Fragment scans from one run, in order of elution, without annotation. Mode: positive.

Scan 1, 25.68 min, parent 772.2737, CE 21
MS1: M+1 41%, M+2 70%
m/z: 772.2770 221.0845 207.1718 702.6257 566.8508
Intensity: 999 608 483 471 444

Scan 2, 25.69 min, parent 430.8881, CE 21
m/z: 203.0852 158.9643 98.9841 66.9305 55.0642 74.0462 132.0634
Intensity: 999 472 176 138 131 129 127

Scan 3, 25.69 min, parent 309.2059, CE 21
m/z: 203.0851 309.2058 64.0265 93.9215 94.0863 66.9722
Intensity: 999 391 198 172 165 157

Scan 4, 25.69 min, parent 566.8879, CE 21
m/z: 203.0855 504.4497 368.8314 87.0039 222.7732
Intensity: 999 194 193 180 167

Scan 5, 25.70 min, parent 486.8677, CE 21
m/z: 193.8232 406.3958 69.0733 54.9921 191.0346 124.0090 173.9802 322.8383 59.9426 126.9985 452.1252
Intensity: 999 955 914 890 869 846 824 819 816 809 791

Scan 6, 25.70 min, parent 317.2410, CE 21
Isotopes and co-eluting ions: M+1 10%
m/z: 102.1278 105.0991 227.9884 180.0533 292.8618
Intensity: 999 290 277 273 263

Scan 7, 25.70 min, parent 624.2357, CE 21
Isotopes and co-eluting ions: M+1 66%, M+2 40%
m/z: 624.2358 221.0844 239.0947 607.2097 369.1238 609.0468 517.1243 155.9104
Intensity: 999 615 558 449 425 362 355 302

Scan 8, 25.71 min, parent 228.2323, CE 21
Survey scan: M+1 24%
m/z: 228.2324 202.0777 63.9294 52.9831 66.0252 107.1283
Intensity: 999 293 52 52 49 48

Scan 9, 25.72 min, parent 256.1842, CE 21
m/z: 256.1842 194.0093 202.0773 241.9651 69.8840 54.9258 95.0709
Intensity: 999 149 87 17 17 15 14

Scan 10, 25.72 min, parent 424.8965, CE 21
m/z: 202.0776 158.9640 424.8954 216.8725 203.0836
Intensity: 999 643 312 141 116

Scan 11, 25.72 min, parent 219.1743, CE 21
m/z: 219.1743 202.0780 203.0851 79.8900 204.9078 55.8927 56.9661
Intensity: 999 384 67 61 60 56 55

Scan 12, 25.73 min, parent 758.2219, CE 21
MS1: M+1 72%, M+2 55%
m/z: 758.2214 299.0612 359.0288 415.0375 429.0897 355.0692 202.0780 281.0513 503.1064 341.0175 149.0451 221.0840 239.0947 344.9764 167.0556 219.8928 577.9664 644.8604 326.6642 160.1645 90.0822 259.2854
Intensity: 999 255 172 150 129 122 119 110 90 72 57 54 50 48 35 28 26 25 25 25 24 24

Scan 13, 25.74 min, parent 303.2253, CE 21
m/z: 202.0780 102.1279 169.7459 198.5618 183.2781 126.9543 193.4686 139.5053 145.7444 220.6582 150.5790
Intensity: 999 541 185 177 174 164 163 163 159 152 150

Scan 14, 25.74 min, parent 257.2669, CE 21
m/z: 257.2670 202.0775 203.0856 253.9725 151.0082 164.1723
Intensity: 999 452 96 74 66 62

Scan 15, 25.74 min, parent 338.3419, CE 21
m/z: 202.0773 338.3410 203.0857 276.8096 95.0003 190.2441 231.9587 327.7268 136.1446 166.9161 299.6732 227.8342 86.0215
Intensity: 999 877 298 199 196 186 183 179 172 169 165 159 158

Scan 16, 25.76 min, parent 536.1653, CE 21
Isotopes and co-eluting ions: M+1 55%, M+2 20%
m/z: 203.0858 536.1646 415.0361 294.0538 281.0513 470.7152 310.3681 174.8222 166.1783 512.3721 129.8886
Intensity: 999 499 209 178 175 173 173 166 154 153 132

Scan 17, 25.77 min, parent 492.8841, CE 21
m/z: 102.1276 203.0854 158.9641 492.8833 103.9231 321.7969 249.2132 347.8890 94.8631
Intensity: 999 725 474 219 190 147 139 137 129

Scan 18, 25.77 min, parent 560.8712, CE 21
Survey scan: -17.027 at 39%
m/z: 158.9642 269.9783 98.1054 550.3235 303.8357 75.0522
Intensity: 999 755 657 555 529 492

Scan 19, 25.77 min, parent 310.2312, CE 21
m/z: 203.0857 310.2316 207.1859 125.1073 83.9235 220.0727 64.0838
Intensity: 999 914 430 242 146 141 130

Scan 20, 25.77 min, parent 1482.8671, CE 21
m/z: 588.2141 1134.4283 686.4833 176.9310
Intensity: 999 927 925 786

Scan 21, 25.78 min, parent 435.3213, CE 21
m/z: 98.9841 54.0372 76.9793 79.9749
Intensity: 999 821 761 759

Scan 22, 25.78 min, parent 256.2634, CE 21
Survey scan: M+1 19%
m/z: 256.2635 194.0093 203.0855 239.0927 65.8979 240.9177 67.9572 203.1229
Intensity: 999 92 85 15 14 13 13 12

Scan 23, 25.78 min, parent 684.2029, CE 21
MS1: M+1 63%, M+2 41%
m/z: 684.2028 429.0892 359.0296 355.0696 341.0185 221.0845 73.0469 239.0956 225.0428 285.0090 544.6317 149.0449 281.0512 316.3625 449.3020 565.8078 435.1259 284.3328
Intensity: 999 334 249 179 160 106 87 57 46 44 44 42 39 37 36 36 34 33

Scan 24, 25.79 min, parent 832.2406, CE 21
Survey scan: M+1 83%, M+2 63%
m/z: 832.2393 355.0699 221.0842 299.0615 415.0357 359.0272 239.0956 281.0518 186.0419 149.0455 341.0191 535.2385 185.9820 383.2467 128.1573 282.0559 285.0108 230.2059
Intensity: 999 648 161 123 102 94 90 68 63 62 62 62 61 60 60 57 54 51

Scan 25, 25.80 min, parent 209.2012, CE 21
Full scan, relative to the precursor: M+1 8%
m/z: 209.2012 202.0656 149.0233 79.9607
Intensity: 999 33 22 19

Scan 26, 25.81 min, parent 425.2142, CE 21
m/z: 203.0857 158.9640 425.2146 116.8476 120.1385 149.8439 379.0409 59.9596 107.1276
Intensity: 999 845 560 164 161 157 150 147 145

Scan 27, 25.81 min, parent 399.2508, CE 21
m/z: 373.7622 341.2806 221.8000 82.0573
Intensity: 999 967 871 857

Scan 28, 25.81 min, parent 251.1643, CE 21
m/z: 251.1635 80.8751
Intensity: 999 113

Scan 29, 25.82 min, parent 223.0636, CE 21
m/z: 223.0637 149.0236 144.8593 66.0189 133.0393 120.9105 71.0518
Intensity: 999 208 148 143 132 130 130

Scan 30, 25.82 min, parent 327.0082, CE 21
m/z: 300.3394 58.9822 100.0235 270.1440 70.0872
Intensity: 999 901 844 826 775

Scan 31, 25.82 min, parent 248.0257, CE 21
m/z: 248.0256 203.0851 74.0516 97.8906 67.0401 168.9002 75.0950 73.0961
Intensity: 999 961 175 164 150 150 149 146

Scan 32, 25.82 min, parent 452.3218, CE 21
m/z: 316.7973 71.9110 55.0619 68.0386 248.7465
Intensity: 999 767 625 612 604

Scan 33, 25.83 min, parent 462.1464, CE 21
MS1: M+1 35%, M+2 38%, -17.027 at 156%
m/z: 325.3282 177.8186 309.7424 144.9043 270.0238 232.9138
Intensity: 999 948 922 887 887 863

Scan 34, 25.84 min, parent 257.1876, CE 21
m/z: 257.1880 51.9580
Intensity: 999 114

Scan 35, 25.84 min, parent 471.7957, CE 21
m/z: 203.0857 84.8756 257.8055 163.2016 391.7061 391.1984 171.0844 162.0525 280.1685 258.2778 107.0244
Intensity: 999 156 156 150 146 145 142 140 139 139 135

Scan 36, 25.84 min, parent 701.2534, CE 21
m/z: 503.3045 113.8877 197.9361 112.9014 90.9372
Intensity: 999 845 830 747 709

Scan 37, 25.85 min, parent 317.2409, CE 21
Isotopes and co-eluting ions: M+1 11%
m/z: 102.1278 299.1628 224.2537 167.8720
Intensity: 999 274 220 206

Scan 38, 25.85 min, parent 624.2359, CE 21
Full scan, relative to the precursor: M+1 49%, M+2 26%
m/z: 624.2363 295.1031 225.0428 297.1533 474.2970 156.1390 239.0951 197.9776 135.0754
Intensity: 999 667 419 400 368 363 351 340 323

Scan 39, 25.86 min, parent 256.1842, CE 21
m/z: 256.1841 194.0090
Intensity: 999 146

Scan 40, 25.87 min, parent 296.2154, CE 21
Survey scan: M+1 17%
m/z: 296.2155 207.1857 125.1074 90.9767 99.9845 149.0196 84.8778 74.8900
Intensity: 999 386 253 187 61 59 59 55

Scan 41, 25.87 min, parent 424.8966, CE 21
m/z: 158.9641 424.8990 288.9207 334.1045 106.0425 70.0950 109.1156 140.9639 205.8274
Intensity: 999 262 255 248 243 239 226 214 210

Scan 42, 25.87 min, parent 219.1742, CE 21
m/z: 219.1742 203.0852 195.8618 130.9276 197.1456
Intensity: 999 266 57 47 47

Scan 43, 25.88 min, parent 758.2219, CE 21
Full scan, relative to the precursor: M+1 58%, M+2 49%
m/z: 758.2216 299.0616 415.0368 359.0281 429.0882 503.1084 355.0690 149.0449 281.0517 239.0947 221.0842 167.0556 225.0426 341.0189 344.9755 475.0005 344.8134 144.0451
Intensity: 999 368 185 182 157 155 141 97 96 87 80 79 67 57 39 32 25 24

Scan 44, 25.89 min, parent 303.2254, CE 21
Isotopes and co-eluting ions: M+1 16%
m/z: 102.1277 142.0835 137.0464 214.8047
Intensity: 999 623 584 581

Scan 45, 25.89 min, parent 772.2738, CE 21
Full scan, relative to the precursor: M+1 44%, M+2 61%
m/z: 203.0854 772.2680 274.8269 624.8887 233.8103 710.8121 222.8266
Intensity: 999 360 169 167 154 148 145

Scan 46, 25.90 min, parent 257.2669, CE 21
m/z: 257.2669 65.0115 120.1375 87.9904
Intensity: 999 72 67 67

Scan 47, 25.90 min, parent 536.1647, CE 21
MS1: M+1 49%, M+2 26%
m/z: 299.0616 536.1645 158.9649 189.7719 359.8105 354.7596 189.9612 323.0823 79.1058
Intensity: 999 969 359 353 345 338 326 320 318

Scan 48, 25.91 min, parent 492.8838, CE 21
m/z: 102.1276 158.9642 492.8840 421.0091 375.1543 155.0904
Intensity: 999 232 190 161 153 137

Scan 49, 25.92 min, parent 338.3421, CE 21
m/z: 202.0778 338.3417 112.8784 279.8116 135.8308 111.8804 103.9285 116.9662 189.0997
Intensity: 999 997 209 201 191 181 179 179 165

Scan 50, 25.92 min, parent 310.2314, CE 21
m/z: 202.0777 310.2314 207.1856 247.9229 72.8791 66.0442
Intensity: 999 992 384 181 158 150

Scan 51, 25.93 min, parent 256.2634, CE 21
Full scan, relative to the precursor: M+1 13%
m/z: 256.2634 194.0094 202.0776 201.8675 137.0573 119.1243 101.0305 198.8750
Intensity: 999 86 75 13 12 11 11 11

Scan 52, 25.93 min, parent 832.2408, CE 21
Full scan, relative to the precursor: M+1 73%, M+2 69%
m/z: 832.2393 355.0698 202.0779 299.0626 221.0842 429.0900 415.0362 281.0518 126.1141 239.0943 149.0452 587.1868 205.0060 621.9279
Intensity: 999 592 281 172 123 96 88 78 66 63 63 60 59 58

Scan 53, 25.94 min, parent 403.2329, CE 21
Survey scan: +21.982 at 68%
m/z: 202.0776 118.1326 193.1615 104.8996 287.0437 59.0407 207.7990
Intensity: 999 190 172 171 170 160 144

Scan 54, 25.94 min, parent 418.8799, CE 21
m/z: 202.0779 357.7106 115.0449 226.0365 345.8034 294.3146 252.8438 312.8081 79.0522 122.0931
Intensity: 999 259 221 209 207 207 207 207 203 191

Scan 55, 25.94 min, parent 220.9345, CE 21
m/z: 202.0777 90.9766 203.0854 220.9341 78.9078 78.8879
Intensity: 999 768 264 251 172 157

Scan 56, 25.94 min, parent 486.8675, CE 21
m/z: 202.0777 295.7925 280.2769 185.9952 194.0268 81.8707 138.1037 126.8313
Intensity: 999 166 151 148 144 142 133 126

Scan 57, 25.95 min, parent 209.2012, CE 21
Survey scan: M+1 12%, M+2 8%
m/z: 209.2012 202.0779 149.0234 49.0765 113.1040
Intensity: 999 100 20 20 19

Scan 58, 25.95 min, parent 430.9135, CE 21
m/z: 202.0776 158.9640 98.9842 398.2079 88.9246 164.2124 93.1159
Intensity: 999 503 353 180 172 167 165

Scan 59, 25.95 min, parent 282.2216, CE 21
m/z: 202.0778 282.2217 90.9769 80.0642
Intensity: 999 846 234 170

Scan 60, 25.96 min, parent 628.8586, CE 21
m/z: 202.0776 540.7777 357.0058 623.1057 225.1710 306.8022
Intensity: 999 181 176 175 172 163

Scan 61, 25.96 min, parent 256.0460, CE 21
m/z: 256.0458 194.0095 203.0850 202.2252
Intensity: 999 804 657 80

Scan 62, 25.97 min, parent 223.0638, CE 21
m/z: 223.0637 149.0234 89.9641 61.9041 66.0833
Intensity: 999 354 153 146 139

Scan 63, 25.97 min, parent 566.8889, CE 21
m/z: 90.4542 169.3378 144.6226 103.1533 90.6085 101.1667 178.1925 204.3216 157.8165
Intensity: 999 950 945 941 925 919 855 838 817

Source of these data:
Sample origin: Homo sapiens; human cytomegalovirus
MS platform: Thermo Orbitrap Exploris 240
Sample: treatment: HCMV infection with phosphonoacetic acid; material: cultured primary fibroblast cells; time: 72 hours post infection; dose: 100 ug/mL; method: positive mode, reversed phase C18; strain: primary human foreskin fibroblasts (HFF)
Data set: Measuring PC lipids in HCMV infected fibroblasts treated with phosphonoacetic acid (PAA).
